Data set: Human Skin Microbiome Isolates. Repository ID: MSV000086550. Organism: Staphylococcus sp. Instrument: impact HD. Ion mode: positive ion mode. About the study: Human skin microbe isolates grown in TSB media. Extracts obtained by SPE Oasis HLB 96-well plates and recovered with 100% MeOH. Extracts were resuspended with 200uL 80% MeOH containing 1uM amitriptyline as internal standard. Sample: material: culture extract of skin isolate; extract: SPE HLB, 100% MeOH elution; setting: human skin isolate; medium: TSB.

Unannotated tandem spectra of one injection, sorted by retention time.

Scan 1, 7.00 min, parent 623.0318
289.9313 (808), 331.9439 (1212), 351.9520 (874), 393.9638 (2452), 413.9707 (1460), 415.9652 (1247), 455.9828 (1959), 457.9800 (624), 475.9894 (2293), 477.9862 (3796), 540.0040 (10000), 541.0069 (1013), 558.0156 (3274), 623.0320 (9141)

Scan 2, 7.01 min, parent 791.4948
661.3574 (52), 735.4279 (577), 736.4340 (189), 737.4357 (74), 791.4946 (10000)

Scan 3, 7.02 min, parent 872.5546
194.9816 (105), 414.1462 (56), 518.2448 (53), 703.4486 (91), 816.4943 (359), 817.4936 (123), 818.5062 (63), 872.5544 (10000)

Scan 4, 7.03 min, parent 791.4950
661.3584 (58), 735.4308 (598), 736.4324 (222), 791.4946 (10000)

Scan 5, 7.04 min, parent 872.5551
194.9853 (152), 379.0858 (60), 389.1617 (65), 703.4555 (86), 760.4360 (64), 816.4866 (360), 817.4860 (253), 818.5121 (148), 819.5131 (64), 872.5540 (10000)

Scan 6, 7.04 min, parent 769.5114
269.0688 (3252), 287.0789 (3750), 305.0891 (2462), 315.0757 (7070), 333.0867 (10000), 343.1446 (3840), 351.0982 (5581), 361.0831 (2369), 371.1429 (3064), 379.0948 (5742), 389.1518 (7183), 417.2221 (1710), 435.1602 (2524), 445.2167 (6011)

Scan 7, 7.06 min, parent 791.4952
661.3570 (90), 679.3674 (57), 735.4308 (561), 736.4344 (248), 737.4355 (75), 791.4946 (10000)

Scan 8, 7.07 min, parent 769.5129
269.0665 (4756), 287.0805 (2693), 305.0896 (2120), 315.0760 (5996), 333.0871 (10000), 334.0905 (2043), 343.1455 (2786), 351.0986 (4465), 361.0846 (2157), 371.1417 (3479), 379.0942 (5420), 389.1526 (6416), 435.1596 (2069), 445.2172 (6377)

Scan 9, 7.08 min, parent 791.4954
661.3594 (104), 735.4312 (613), 736.4358 (212), 737.4369 (66), 791.4951 (10000)

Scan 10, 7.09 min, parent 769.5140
241.0706 (2617), 269.0677 (9912), 287.0791 (4111), 315.0749 (6411), 333.0869 (10000), 343.1443 (6353), 351.0992 (5308), 361.0829 (2524), 371.1408 (5225), 379.0951 (5107), 389.1511 (8354), 417.2193 (4565), 445.2170 (7642), 519.2927 (2737)

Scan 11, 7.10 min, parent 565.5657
281.2829 (1069), 282.2668 (9458), 283.2703 (2954), 284.2756 (379), 299.2937 (2314), 300.2990 (573), 309.3136 (1841), 310.3000 (10000), 311.3026 (2742), 312.3084 (358), 327.3285 (1967), 328.3283 (659), 565.5681 (395)

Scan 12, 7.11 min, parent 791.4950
661.3550 (138), 679.3662 (72), 735.4317 (651), 736.4332 (273), 737.4391 (88), 791.4952 (10000)

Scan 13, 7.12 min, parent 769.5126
241.0716 (2913), 269.0668 (10000), 270.0716 (1708), 287.0800 (1737), 315.0736 (2759), 315.1478 (2129), 333.0848 (3103), 343.1445 (5000), 371.1407 (2634), 379.0933 (1656), 389.1545 (2301), 417.2218 (5249), 445.2163 (3965), 491.2962 (1964)

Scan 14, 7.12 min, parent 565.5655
281.2823 (1572), 282.2664 (10000), 283.2708 (2593), 284.2740 (318), 299.2949 (1749), 300.2975 (733), 309.3159 (2181), 310.3000 (9790), 311.3027 (2849), 312.3036 (362), 327.3281 (1654), 328.3304 (612), 565.5681 (300)

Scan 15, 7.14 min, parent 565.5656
281.2833 (1713), 282.2668 (10000), 283.2700 (2228), 284.2752 (345), 299.2935 (1757), 300.2968 (372), 309.3164 (1813), 310.2996 (8325), 311.3013 (2148), 312.3063 (391), 327.3270 (1538), 328.3295 (343), 565.5651 (549)

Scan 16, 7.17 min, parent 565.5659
281.2822 (1863), 282.2666 (9897), 283.2701 (2047), 284.2738 (213), 299.2946 (1941), 300.2943 (457), 309.3167 (1556), 310.3000 (10000), 311.3026 (2010), 327.3268 (1558), 328.3280 (563), 565.5698 (478)

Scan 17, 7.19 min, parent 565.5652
281.2815 (1708), 282.2666 (10000), 283.2706 (2695), 284.2722 (352), 299.2943 (1738), 300.2998 (430), 309.3165 (1636), 310.3004 (9683), 311.3040 (2404), 312.3099 (268), 327.3272 (1570), 328.3286 (665), 565.5637 (439)

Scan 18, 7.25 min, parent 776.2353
167.0333 (1161), 223.0473 (3232), 225.0284 (1200), 284.9973 (2727), 299.0506 (5391), 300.0500 (1371), 355.0609 (10000), 356.0621 (3440), 357.0583 (2507), 359.0199 (4004), 360.0208 (1356), 371.0933 (2786), 372.0933 (1456), 429.0827 (2019)

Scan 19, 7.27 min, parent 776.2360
223.0473 (3640), 225.0277 (1559), 281.0389 (1506), 284.9974 (2664), 299.0497 (5498), 300.0502 (1589), 355.0610 (10000), 356.0616 (3879), 357.0595 (2539), 359.0191 (4697), 360.0186 (1667), 371.0937 (2549), 372.0949 (1382), 429.0832 (2947)

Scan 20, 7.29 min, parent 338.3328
88.0445 (5059), 116.0793 (3896), 121.0764 (4534), 125.0711 (4360), 149.1090 (3838), 163.1291 (5176), 256.2501 (10000), 336.1140 (5117), 338.3312 (4651)

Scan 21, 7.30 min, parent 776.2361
167.0342 (1213), 223.0474 (3799), 225.0282 (1477), 281.0396 (1528), 284.9979 (2998), 299.0500 (4453), 300.0513 (1305), 355.0611 (10000), 356.0612 (3438), 357.0591 (1810), 359.0203 (4087), 360.0214 (1104), 371.0928 (2018), 429.0827 (1918)

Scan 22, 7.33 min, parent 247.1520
83.0291 (442), 98.0326 (316), 107.0334 (845), 120.0546 (1064), 124.0607 (10000), 125.0637 (347), 148.0640 (2228), 154.0511 (1261), 165.0929 (811), 189.0928 (352)

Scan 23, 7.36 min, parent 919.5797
753.4759 (120), 754.4667 (77), 863.5210 (205), 864.5173 (128), 916.2151 (67), 919.5801 (10000)

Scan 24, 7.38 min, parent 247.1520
83.0293 (551), 98.0302 (428), 103.0255 (318), 107.0310 (558), 120.0538 (1185), 124.0611 (10000), 125.0635 (892), 148.0631 (2227), 149.0659 (219), 154.0518 (790), 165.0931 (953), 172.0929 (318)

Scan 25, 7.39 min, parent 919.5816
753.4767 (64), 863.5173 (218), 864.5208 (106), 865.5192 (93), 916.2115 (55), 919.5808 (10000)

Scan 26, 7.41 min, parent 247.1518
65.9981 (202), 83.0283 (360), 91.0225 (280), 98.0319 (451), 103.0237 (324), 107.0310 (640), 120.0540 (1495), 124.0612 (10000), 125.0645 (341), 148.0633 (2610), 153.0434 (343), 154.0524 (485), 165.0927 (562), 189.0923 (222)

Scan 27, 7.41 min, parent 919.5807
284.8029 (51), 355.0629 (73), 398.1544 (57), 753.4741 (103), 754.4717 (56), 863.5117 (336), 864.5206 (112), 919.5812 (10000)

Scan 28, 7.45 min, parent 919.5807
266.1299 (95), 279.1442 (93), 753.4750 (96), 754.4866 (89), 863.5178 (566), 865.5386 (88), 919.5795 (10000)

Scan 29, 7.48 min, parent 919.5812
753.5024 (380), 863.5124 (514), 919.5828 (10000)

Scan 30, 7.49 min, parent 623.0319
289.9309 (872), 331.9442 (1118), 351.9510 (935), 393.9635 (2235), 413.9709 (1515), 415.9659 (1246), 455.9826 (2105), 457.9782 (648), 475.9901 (2182), 477.9855 (4218), 540.0040 (10000), 541.0051 (1001), 558.0150 (3182), 623.0313 (9924)

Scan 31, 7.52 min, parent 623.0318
289.9323 (709), 331.9437 (1208), 351.9516 (883), 393.9636 (2634), 413.9715 (1624), 415.9667 (1395), 455.9832 (1985), 457.9775 (631), 475.9902 (2151), 477.9845 (3770), 540.0045 (10000), 541.0067 (953), 558.0153 (3357), 623.0319 (9105)

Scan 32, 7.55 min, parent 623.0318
289.9311 (701), 331.9436 (1123), 351.9511 (802), 393.9639 (2302), 413.9706 (1420), 415.9655 (1187), 455.9827 (2275), 457.9785 (649), 475.9892 (2204), 477.9854 (4129), 540.0042 (10000), 541.0076 (1029), 558.0150 (3113), 623.0312 (9773)

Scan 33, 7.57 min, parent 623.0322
289.9305 (570), 331.9430 (1292), 351.9500 (817), 393.9645 (2273), 413.9702 (1286), 415.9668 (1244), 455.9834 (2131), 457.9767 (631), 475.9901 (2498), 477.9857 (3815), 540.0038 (10000), 541.0052 (1070), 558.0140 (3114), 623.0316 (8858)

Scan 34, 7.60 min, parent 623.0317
289.9310 (755), 331.9439 (1217), 351.9520 (931), 393.9639 (2373), 413.9697 (1467), 415.9660 (1266), 455.9836 (2076), 457.9795 (626), 475.9906 (2093), 477.9855 (3947), 540.0038 (10000), 541.0066 (748), 558.0155 (3153), 623.0316 (9349)

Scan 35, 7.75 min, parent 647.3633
147.0917 (210), 291.1086 (187), 347.1652 (196), 441.2823 (390), 647.3627 (10000)

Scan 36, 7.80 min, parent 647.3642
147.0940 (334), 347.1648 (427), 441.2834 (427), 608.4205 (334), 647.3619 (10000)

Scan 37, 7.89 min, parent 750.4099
198.9575 (485), 693.3436 (434), 709.3812 (10000), 710.3853 (4302), 711.3801 (5278), 712.3845 (1796), 713.3836 (396)

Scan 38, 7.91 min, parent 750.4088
198.9553 (371), 693.3532 (279), 709.3814 (10000), 710.3868 (5029), 711.3812 (5293), 712.3835 (2220), 713.3855 (417)

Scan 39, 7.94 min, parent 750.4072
198.9549 (429), 693.3553 (217), 695.3496 (217), 709.3829 (10000), 710.3871 (5249), 711.3822 (6309), 712.3822 (2142), 713.3859 (546)

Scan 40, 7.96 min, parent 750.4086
198.9556 (490), 693.3546 (339), 695.3561 (207), 709.3815 (10000), 710.3877 (6055), 711.3831 (5742), 712.3852 (3030), 713.3858 (517)

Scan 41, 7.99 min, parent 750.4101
198.9574 (625), 693.3405 (220), 709.3813 (10000), 710.3842 (4246), 711.3823 (5298), 712.3829 (2065), 713.3876 (519)

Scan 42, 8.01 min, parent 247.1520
83.0300 (639), 107.0324 (1619), 120.0534 (584), 124.0616 (10000), 125.0632 (587), 148.0639 (2634), 154.0493 (764), 165.0916 (862), 189.0912 (325)

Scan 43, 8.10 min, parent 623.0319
289.9314 (841), 331.9453 (1053), 351.9520 (1019), 353.9466 (629), 393.9641 (2163), 413.9703 (1447), 415.9662 (1401), 455.9830 (1898), 475.9893 (2264), 477.9853 (3773), 540.0045 (9622), 541.0057 (984), 558.0140 (4048), 623.0315 (10000)

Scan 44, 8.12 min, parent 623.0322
289.9313 (932), 291.9267 (637), 331.9454 (756), 351.9504 (1145), 393.9634 (2250), 413.9713 (1443), 415.9666 (981), 455.9841 (1810), 475.9894 (2051), 477.9851 (3456), 540.0042 (10000), 541.0068 (928), 558.0162 (3256), 623.0314 (9322)

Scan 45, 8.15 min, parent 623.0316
289.9309 (519), 331.9433 (1098), 351.9503 (994), 393.9643 (2339), 413.9714 (1557), 415.9651 (1451), 455.9828 (1977), 457.9817 (659), 475.9908 (1960), 477.9862 (4353), 540.0032 (10000), 541.0070 (1155), 558.0144 (3316), 623.0314 (9060)

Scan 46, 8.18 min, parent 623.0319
289.9312 (725), 331.9442 (1316), 351.9518 (1384), 393.9654 (2413), 413.9715 (1791), 415.9681 (1691), 455.9820 (1959), 457.9793 (820), 475.9918 (2246), 477.9846 (3701), 540.0037 (9312), 541.0101 (1067), 558.0167 (3677), 623.0323 (10000)

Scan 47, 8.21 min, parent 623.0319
290.9153 (512), 331.9436 (1128), 351.9505 (644), 393.9626 (2116), 413.9724 (1664), 415.9674 (1223), 455.9831 (1998), 457.9780 (757), 475.9925 (1996), 477.9861 (3602), 540.0048 (10000), 541.0068 (935), 558.0162 (3264), 623.0322 (9529)

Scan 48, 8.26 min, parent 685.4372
683.4229 (104), 685.4368 (10000)

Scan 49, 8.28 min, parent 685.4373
685.4371 (10000)

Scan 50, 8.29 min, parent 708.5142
383.1345 (542), 439.1987 (1044), 440.1993 (748), 495.2637 (8530), 496.2658 (2546), 497.2652 (377), 551.3271 (10000), 552.3321 (4514), 553.3350 (1036), 607.3898 (8496), 608.3934 (4502), 609.3977 (578), 663.4548 (7373), 664.4594 (3787)

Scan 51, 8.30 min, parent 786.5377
105.0414 (6255), 122.0706 (6958), 124.0613 (10000), 125.0626 (797), 439.1990 (1287), 495.2635 (5151), 496.2664 (1270), 551.3278 (6128), 552.3289 (2830), 607.3913 (5205), 608.3942 (3447), 663.4559 (3586), 664.4565 (1841), 665.4623 (726)

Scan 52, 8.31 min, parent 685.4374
685.4372 (10000)

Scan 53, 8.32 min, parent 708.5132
439.1981 (1423), 440.2014 (284), 495.2636 (8887), 496.2668 (2668), 497.2667 (491), 551.3268 (10000), 552.3306 (3911), 553.3303 (698), 607.3913 (8423), 608.3934 (4370), 609.3988 (758), 663.4553 (6860), 664.4579 (3232), 665.4612 (614)

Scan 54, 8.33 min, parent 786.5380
105.0416 (6108), 122.0699 (5610), 124.0615 (10000), 125.0630 (669), 439.1994 (767), 495.2631 (4851), 496.2633 (1609), 551.3268 (5513), 552.3298 (2406), 607.3907 (4966), 608.3949 (2600), 609.3960 (637), 663.4540 (3882), 664.4554 (1812)

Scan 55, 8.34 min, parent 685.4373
685.4372 (10000)

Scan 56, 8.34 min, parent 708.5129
439.1984 (2277), 440.2021 (397), 495.2628 (9653), 496.2671 (3259), 497.2701 (596), 551.3270 (10000), 552.3281 (4285), 553.3362 (427), 607.3909 (8232), 608.3929 (3809), 609.3976 (1023), 663.4546 (5967), 664.4574 (3188), 665.4569 (775)

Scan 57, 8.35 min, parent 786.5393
105.0416 (6426), 122.0705 (5298), 124.0609 (10000), 125.0622 (1136), 439.1941 (936), 495.2615 (5239), 496.2685 (1238), 551.3245 (6099), 552.3290 (2314), 607.3904 (5073), 608.3917 (2277), 609.3956 (590), 663.4565 (3352), 664.4588 (1844)

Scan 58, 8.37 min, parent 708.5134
439.1980 (2129), 440.1959 (683), 495.2621 (9468), 496.2654 (3203), 497.2709 (563), 551.3275 (10000), 552.3293 (3918), 553.3351 (943), 607.3895 (9038), 608.3936 (4006), 609.3975 (873), 663.4540 (5908), 664.4567 (3164), 665.4615 (823)

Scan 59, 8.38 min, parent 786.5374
105.0414 (4756), 122.0700 (4626), 124.0611 (10000), 125.0655 (730), 439.2009 (848), 495.2639 (4700), 496.2640 (1616), 551.3268 (5596), 552.3298 (2207), 607.3928 (5469), 608.3953 (2406), 663.4526 (3245), 664.4578 (1942), 665.4667 (519)

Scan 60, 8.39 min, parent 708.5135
439.2000 (1803), 440.2034 (627), 495.2614 (8892), 496.2660 (2815), 497.2724 (504), 551.3258 (10000), 552.3290 (3430), 553.3317 (515), 607.3908 (8447), 608.3931 (3323), 609.4003 (699), 663.4536 (5420), 664.4543 (2810), 665.4581 (623)
